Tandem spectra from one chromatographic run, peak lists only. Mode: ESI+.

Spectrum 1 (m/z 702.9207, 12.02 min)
159.0412 ... 208
227.0604 ... 602
295.0797 ... 46
363.1012 ... 317
431.1226 ... 999
432.1216 ... 88
439.4040 ... 41
495.5030 ... 86
499.1436 ... 168
551.5980 ... 42
567.1618 ... 327
663.7703 ... 172
698.8301 ... 52
699.3230 ... 60

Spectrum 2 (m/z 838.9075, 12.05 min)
134.1623 ... 48
159.0395 ... 148
227.0605 ... 999
263.2560 ... 48
295.0778 ... 57
363.1016 ... 161
431.1222 ... 245
499.1506 ... 64
522.8767 ... 47
567.1605 ... 519
635.1818 ... 121
703.2045 ... 349
704.2115 ... 62
771.2270 ... 55

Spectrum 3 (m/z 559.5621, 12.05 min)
137.9769 ... 465
217.0272 ... 511
227.0667 ... 999
295.0768 ... 579
330.9865 ... 511
353.0691 ... 726
355.0640 ... 579
357.3280 ... 556
363.1029 ... 715
431.1090 ... 477
519.2556 ... 511
556.8144 ... 624
557.7464 ... 568
559.5674 ... 511

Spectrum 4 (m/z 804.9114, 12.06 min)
146.1874 ... 999
147.1610 ... 61
227.0595 ... 419
229.0636 ... 104
233.1180 ... 70
295.0847 ... 100
363.1034 ... 338
431.1236 ... 131
499.1389 ... 124
500.1424 ... 61
567.1736 ... 93
635.1756 ... 74
665.2286 ... 66
803.0776 ... 67

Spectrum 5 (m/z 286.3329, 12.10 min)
106.1358 ... 571
217.0325 ... 999
219.2032 ... 519
244.2476 ... 454
259.2657 ... 480
284.3286 ... 467

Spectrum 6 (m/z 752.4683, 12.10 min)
227.0599 ... 314
343.3042 ... 155
448.1183 ... 132
499.1468 ... 136
685.7601 ... 208
686.7612 ... 197
703.2178 ... 114
709.7220 ... 986
710.7187 ... 545
710.7910 ... 165
711.7155 ... 999
712.7248 ... 371
713.7228 ... 127
749.9167 ... 142

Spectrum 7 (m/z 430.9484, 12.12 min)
159.0402 ... 268
161.2102 ... 44
188.0146 ... 48
208.2095 ... 46
221.2600 ... 48
227.0607 ... 999
228.0665 ... 93
229.0658 ... 103
295.0841 ... 53
295.1540 ... 38
296.0780 ... 38
297.0994 ... 59
365.0970 ... 42
374.4431 ... 39

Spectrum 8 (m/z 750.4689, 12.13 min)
159.0466 ... 108
227.0630 ... 131
272.3269 ... 110
295.0870 ... 110
431.1149 ... 119
567.1562 ... 117
685.7596 ... 347
693.6840 ... 142
709.5850 ... 124
709.7231 ... 999
710.7281 ... 418
711.7224 ... 384
712.7216 ... 181
748.2101 ... 253

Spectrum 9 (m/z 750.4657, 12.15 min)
160.0507 ... 95
214.7520 ... 85
227.0635 ... 298
431.1224 ... 117
539.8598 ... 95
687.7720 ... 95
693.6925 ... 106
709.7259 ... 999
710.7286 ... 342
711.7288 ... 416
712.7246 ... 98
747.2063 ... 170
747.9246 ... 121
748.2155 ... 137

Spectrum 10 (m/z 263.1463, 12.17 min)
130.0496 ... 56
168.9406 ... 70
181.0774 ... 72
194.2114 ... 69
197.7696 ... 55
217.2641 ... 53
219.9677 ... 49
242.9894 ... 128
261.1587 ... 61
261.2573 ... 999
261.3228 ... 62

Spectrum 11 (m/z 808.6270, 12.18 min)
146.1878 ... 999
147.1906 ... 144
159.0423 ... 217
227.0589 ... 440
248.0811 ... 95
311.0797 ... 80
337.0898 ... 121
363.1089 ... 178
431.1227 ... 150
499.1484 ... 117
629.4065 ... 80
635.1871 ... 82
805.9711 ... 207
806.9802 ... 82

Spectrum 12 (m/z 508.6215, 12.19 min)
171.1209 ... 267
201.0037 ... 309
227.0046 ... 999
227.0344 ... 366
256.3244 ... 359
295.8939 ... 302
306.9569 ... 408
371.2539 ... 760
372.2477 ... 478
379.8958 ... 274
431.0356 ... 317
439.2592 ... 345
440.4197 ... 309
506.6945 ... 478

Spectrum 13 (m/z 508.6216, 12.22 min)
212.2369 ... 505
226.9514 ... 999
227.9634 ... 560
235.1364 ... 549
257.2647 ... 494
297.3262 ... 538
307.1541 ... 626
371.1662 ... 812
375.7379 ... 516
416.0907 ... 626
439.1543 ... 977
440.1621 ... 549
505.5421 ... 604
506.5204 ... 757

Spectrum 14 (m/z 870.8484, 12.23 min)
158.9646 ... 332
224.7720 ... 112
226.9513 ... 999
294.9392 ... 155
313.2839 ... 108
428.7234 ... 108
430.9137 ... 462
430.9801 ... 112
498.8969 ... 488
566.8835 ... 175
634.8748 ... 222
702.8566 ... 160
838.8274 ... 140
868.5720 ... 162

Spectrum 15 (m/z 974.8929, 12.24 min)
158.9644 ... 135
226.9497 ... 999
294.9404 ... 177
362.9252 ... 360
430.9111 ... 502
466.5282 ... 147
566.8880 ... 193
634.8712 ... 145
702.8595 ... 563
703.8701 ... 104
770.8532 ... 344
838.8347 ... 524
839.8367 ... 136
906.8184 ... 135

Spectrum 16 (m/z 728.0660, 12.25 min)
158.9628 ... 27
226.9520 ... 34
339.9691 ... 20
352.8885 ... 21
499.2756 ... 22
685.4330 ... 999
686.4376 ... 530
687.4370 ... 123
703.4481 ... 24
724.6220 ... 29

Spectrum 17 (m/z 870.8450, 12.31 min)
134.9443 ... 98
159.0019 ... 162
227.0061 ... 999
295.0111 ... 90
311.3643 ... 87
363.0121 ... 280
431.0156 ... 332
499.0120 ... 295
500.0497 ... 101
515.1641 ... 83
567.0216 ... 199
706.9800 ... 85
867.7943 ... 149
868.7693 ... 109

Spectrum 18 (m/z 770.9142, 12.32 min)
108.1056 ... 147
159.0001 ... 394
216.9690 ... 68
227.0039 ... 999
229.0054 ... 120
235.1495 ... 63
295.0074 ... 89
363.0094 ... 300
431.0138 ... 348
499.0163 ... 418
567.0242 ... 399
635.0271 ... 208
703.0249 ... 74
767.8262 ... 66

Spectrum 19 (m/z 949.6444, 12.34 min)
227.0064 ... 419
363.0187 ... 189
378.9996 ... 133
431.0108 ... 230
448.0101 ... 143
503.3647 ... 999
504.3723 ... 217
505.3703 ... 215
584.0228 ... 181
613.3824 ... 135
675.4515 ... 179
707.4755 ... 644
708.4876 ... 248
813.0405 ... 158

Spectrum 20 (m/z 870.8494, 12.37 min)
93.0531 ... 111
159.0433 ... 184
227.0612 ... 999
295.0790 ... 133
315.3788 ... 97
363.0994 ... 223
431.1217 ... 236
499.1461 ... 197
567.1590 ... 232
601.4768 ... 99
635.1658 ... 131
648.1556 ... 97
732.1813 ... 118
735.1841 ... 101

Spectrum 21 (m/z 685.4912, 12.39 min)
159.0376 ... 893
175.2056 ... 331
214.2544 ... 338
227.0626 ... 999
431.1250 ... 582
468.0231 ... 324
491.0741 ... 364
499.1418 ... 344
500.1442 ... 344
567.1555 ... 377
618.6735 ... 390
665.2527 ... 371
665.9048 ... 324
683.7583 ... 331

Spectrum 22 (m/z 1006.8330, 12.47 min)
226.9503 ... 999
259.1315 ... 109
294.9328 ... 151
320.8694 ... 105
362.9221 ... 199
363.9321 ... 107
495.5623 ... 139
498.9003 ... 232
566.8962 ... 123
634.8749 ... 159
692.8973 ... 107
702.8588 ... 218
815.3192 ... 101
873.3423 ... 119

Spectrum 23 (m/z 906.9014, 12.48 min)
158.9641 ... 185
226.9510 ... 999
227.9577 ... 71
294.9408 ... 75
362.9269 ... 363
430.9149 ... 352
498.9036 ... 225
566.8892 ... 247
634.8776 ... 427
702.8650 ... 453
770.8503 ... 260
771.8632 ... 170
838.8422 ... 165
904.5683 ... 78

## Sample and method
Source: Cyanobacteria
Mass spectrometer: maXis
Study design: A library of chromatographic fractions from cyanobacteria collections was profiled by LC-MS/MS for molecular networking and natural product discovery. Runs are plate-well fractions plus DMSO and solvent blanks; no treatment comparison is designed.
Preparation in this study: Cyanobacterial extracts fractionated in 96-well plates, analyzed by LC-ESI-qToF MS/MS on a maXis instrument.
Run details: method: LC-ESI-qToF MS/MS, maXis
Title: Cyanobacteria
Repository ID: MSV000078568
